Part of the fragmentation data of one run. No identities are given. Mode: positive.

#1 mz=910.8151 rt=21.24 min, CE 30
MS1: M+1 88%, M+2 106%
Product m/z    norm. int.
=============================
591.5706       100
577.6187       38
625.5261       35

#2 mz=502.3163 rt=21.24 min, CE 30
Product m/z    norm. int.
=============================
88.1119        100
103.7829       20
60.1822        19
168.3086       19
351.9775       18
287.5886       18
330.7409       18
54.3105        17
71.4372        16

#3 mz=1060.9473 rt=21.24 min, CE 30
Product m/z    norm. int.
=============================
419.2806       100
209.0808       97
418.1290       97
475.4225       95

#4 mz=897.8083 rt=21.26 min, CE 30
Product m/z    norm. int.
=============================
612.5105       100
121.1019       60
157.8372       48
314.3357       47
94.1036        44
227.9677       43

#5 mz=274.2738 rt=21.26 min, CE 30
Product m/z    norm. int.
=============================
274.2741       100
184.2536       27
128.6974       26
88.5194        25
258.7713       24
54.4645        24

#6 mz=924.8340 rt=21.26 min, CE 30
Product m/z    norm. int.
=============================
102.1278       100
351.3678       54
114.9049       47
329.0436       46

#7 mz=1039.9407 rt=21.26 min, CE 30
Product m/z    norm. int.
=============================
263.9673       100
112.3693       98
565.3076       78

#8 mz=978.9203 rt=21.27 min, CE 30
Product m/z    norm. int.
=============================
102.1274       100
108.0753       37
116.2892       37
108.3148       36
225.3973       35
121.2181       34

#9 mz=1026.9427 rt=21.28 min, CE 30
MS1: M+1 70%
Product m/z    norm. int.
=============================
496.8636       100
114.1335       96
116.9161       91
666.2636       90
134.8510       84

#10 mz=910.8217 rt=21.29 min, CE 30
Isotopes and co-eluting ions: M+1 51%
Product m/z    norm. int.
=============================
626.5188       100
592.5811       60
231.8342       51
625.5178       51
674.8392       51
670.4799       50
612.6335       49
120.9280       46
384.1319       42

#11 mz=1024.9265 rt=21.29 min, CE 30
Product m/z    norm. int.
=============================
148.8999       100
465.5360       86
316.3648       85
220.2050       84

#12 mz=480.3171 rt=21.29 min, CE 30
Product m/z    norm. int.
=============================
88.1120        100
89.1152        26
65.9691        18
57.9618        17

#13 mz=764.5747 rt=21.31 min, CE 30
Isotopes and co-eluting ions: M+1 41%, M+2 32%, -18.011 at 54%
Product m/z    norm. int.
=============================
102.1275       100
715.4208       4
527.8181       4
124.6604       4
97.4259        4

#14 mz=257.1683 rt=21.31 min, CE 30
Product m/z    norm. int.
=============================
257.1682       100
76.2265        25
102.0459       23
61.4554        23

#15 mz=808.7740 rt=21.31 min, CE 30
Product m/z    norm. int.
=============================
184.0730       100
88.1126        83
199.6118       71
170.8840       70

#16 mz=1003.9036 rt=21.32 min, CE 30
Product m/z    norm. int.
=============================
116.1434       100
332.0692       82
219.0680       77
721.4994       73
959.1088       73
678.8099       69
167.8144       68
640.9778       66

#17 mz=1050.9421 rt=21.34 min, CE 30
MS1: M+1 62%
Product m/z    norm. int.
=============================
401.8200       100
636.5380       96
120.6691       91
197.0374       89

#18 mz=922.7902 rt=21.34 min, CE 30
Product m/z    norm. int.
=============================
922.7885       100
637.5176       17
353.3094       14
604.5399       9
889.4913       9
536.5849       8
109.1008       8
622.5654       7
233.1212       6
433.4721       6

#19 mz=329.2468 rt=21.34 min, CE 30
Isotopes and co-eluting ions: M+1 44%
Product m/z    norm. int.
=============================
102.1273       100
88.1121        23
320.4452       18
187.5666       17
124.3757       17
69.3547        14
85.3003        13

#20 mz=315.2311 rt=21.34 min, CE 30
Product m/z    norm. int.
=============================
88.1120        100
77.0684        23
74.9315        22
100.9426       21

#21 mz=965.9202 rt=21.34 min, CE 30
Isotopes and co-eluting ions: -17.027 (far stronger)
Product m/z    norm. int.
=============================
102.1274       100
103.1311       31
533.4589       10
949.5962       10
598.7510       9

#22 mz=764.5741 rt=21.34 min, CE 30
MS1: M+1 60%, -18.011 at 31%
Product m/z    norm. int.
=============================
102.1279       100
156.8603       36
405.4958       36
291.2581       34
397.3042       33
642.5762       30

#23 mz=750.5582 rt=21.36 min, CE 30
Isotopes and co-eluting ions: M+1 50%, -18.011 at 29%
Product m/z    norm. int.
=============================
88.1119        100
511.4526       6
298.7016       6
193.0715       6

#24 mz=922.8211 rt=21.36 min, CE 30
Product m/z    norm. int.
=============================
606.5411       100
621.5692       97
625.5127       96
637.5182       96
377.3102       90
109.1015       86
102.1268       81
190.1319       80
706.8881       78
181.7918       68

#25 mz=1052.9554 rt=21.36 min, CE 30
Product m/z    norm. int.
=============================
491.7396       100
227.1544       87
111.8954       85

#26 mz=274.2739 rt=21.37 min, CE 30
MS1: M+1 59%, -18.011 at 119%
Product m/z    norm. int.
=============================
274.2739       100
187.3704       24
100.1569       22
79.0609        22
53.7475        20
111.6625       20
94.1332        18

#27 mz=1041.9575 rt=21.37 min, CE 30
Product m/z    norm. int.
=============================
278.2275       100
981.6658       88
290.7819       84
251.7283       83

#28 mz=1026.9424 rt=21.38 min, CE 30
Product m/z    norm. int.
=============================
505.0722       100
170.9740       87

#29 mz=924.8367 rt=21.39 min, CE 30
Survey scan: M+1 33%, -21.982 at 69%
Product m/z    norm. int.
=============================
639.5465       100
556.7004       78
163.0419       78
403.4786       76
420.8997       75
390.6872       73
136.0185       72
218.0245       71
275.8245       66

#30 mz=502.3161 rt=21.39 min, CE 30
Product m/z    norm. int.
=============================
88.1118        100
102.1275       20
458.3655       16
259.2058       12

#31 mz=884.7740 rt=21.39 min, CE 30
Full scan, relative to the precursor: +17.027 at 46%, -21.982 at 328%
Product m/z    norm. int.
=============================
884.7857       100
165.0487       85
106.6706       69

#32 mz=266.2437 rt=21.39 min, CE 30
Product m/z    norm. int.
=============================
102.1275       100
116.1435       3
67.5614        3
99.4865        2
258.9658       2

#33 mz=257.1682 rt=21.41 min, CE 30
Product m/z    norm. int.
=============================
257.1670       100
175.0896       21
227.0642       17
112.8649       16
102.0420       16

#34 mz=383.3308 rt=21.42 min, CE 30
Product m/z    norm. int.
=============================
383.3330       100
154.6196       18
146.3782       16
366.7012       15
131.5473       15
60.6361        15
101.3330       14

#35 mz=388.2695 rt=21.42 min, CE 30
Product m/z    norm. int.
=============================
88.1121        100
243.5859       41
50.1453        37
87.7681        36
79.0306        36

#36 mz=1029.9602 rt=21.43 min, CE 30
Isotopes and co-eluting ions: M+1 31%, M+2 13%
Product m/z    norm. int.
=============================
214.7215       100
123.9202       86
201.4253       80
943.0901       77
191.2013       69

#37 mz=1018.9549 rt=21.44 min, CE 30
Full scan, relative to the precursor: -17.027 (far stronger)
Product m/z    norm. int.
=============================
699.2039       100
263.2077       96
730.4170       95
422.2366       95
427.8465       91
943.0952       90
204.0409       90
865.5391       89
193.0729       89
296.9004       88
354.7130       85
133.8347       84
172.1797       84
217.1609       84
534.7653       83
805.7182       83
408.2297       83
210.2584       83
230.1283       83
427.2443       82
485.8692       82
134.8720       81
773.2083       81
763.0906       81
149.9136       81
686.4659       80
273.0712       79
130.9213       78

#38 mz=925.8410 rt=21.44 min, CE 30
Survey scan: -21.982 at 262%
Product m/z    norm. int.
=============================
639.5388       100
273.7319       98
98.9597        94

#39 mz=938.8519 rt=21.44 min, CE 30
Product m/z    norm. int.
=============================
287.6158       100
617.8208       86
138.7775       82
192.6857       79

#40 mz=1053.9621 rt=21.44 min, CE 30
Product m/z    norm. int.
=============================
162.0836       100
662.9558       99
124.5539       95
138.6164       90
143.5605       78

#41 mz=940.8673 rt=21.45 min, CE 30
Product m/z    norm. int.
=============================
114.3240       100
325.3553       92
241.3189       90
266.4689       84

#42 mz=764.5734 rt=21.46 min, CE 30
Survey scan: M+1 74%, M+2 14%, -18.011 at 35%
Product m/z    norm. int.
=============================
102.1275       100
416.1272       3
628.7989       3
153.1724       3
463.7317       3
311.2688       3

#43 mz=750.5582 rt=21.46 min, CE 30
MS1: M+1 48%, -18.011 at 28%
Product m/z    norm. int.
=============================
88.1119        100
409.1805       5
104.0998       5
726.9504       4

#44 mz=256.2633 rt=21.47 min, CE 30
Product m/z    norm. int.
=============================
256.2626       100
227.2484       8
77.9918        7

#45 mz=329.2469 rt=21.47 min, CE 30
Product m/z    norm. int.
=============================
102.1277       100
88.1118        30
264.5324       22
109.2578       15
151.1001       15
136.7396       15
71.6089        14
217.5193       14
52.5940        14
98.7685        14
105.6934       14
206.4881       13
81.4391        13

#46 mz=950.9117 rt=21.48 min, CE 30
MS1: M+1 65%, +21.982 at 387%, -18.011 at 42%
Product m/z    norm. int.
=============================
102.1273       100
146.0063       23
473.5802       21
272.0257       20

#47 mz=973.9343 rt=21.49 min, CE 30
Product m/z    norm. int.
=============================
102.1274       100
103.1310       11
623.5133       6
476.5764       5
317.8105       5
671.1474       5

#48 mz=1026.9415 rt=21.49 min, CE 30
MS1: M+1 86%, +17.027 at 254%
Product m/z    norm. int.
=============================
187.1047       100

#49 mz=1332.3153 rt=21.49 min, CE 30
Product m/z    norm. int.
=============================
369.3512       100
570.8876       50

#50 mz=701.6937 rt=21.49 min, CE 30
Product m/z    norm. int.
=============================
133.0860       100
89.0596        84
545.6393       30
177.1127       29
95.9699        28

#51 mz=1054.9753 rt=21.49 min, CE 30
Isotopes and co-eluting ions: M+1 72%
Product m/z    norm. int.
=============================
566.9977       100
786.0135       86
930.0145       81
801.3434       80
952.5135       77
144.9953       75
195.0739       74

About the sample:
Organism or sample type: Caenorhabditis elegans
Instrument: Thermo Orbitrap ID-X Tribrid
Method: positive mode lipidomics, C18
Time: day 1 adult
Medium: NGM plates with OP50, 51 mM NaCl
Material: whole worms (day 1 adults)
Genotype: wild type
Sample: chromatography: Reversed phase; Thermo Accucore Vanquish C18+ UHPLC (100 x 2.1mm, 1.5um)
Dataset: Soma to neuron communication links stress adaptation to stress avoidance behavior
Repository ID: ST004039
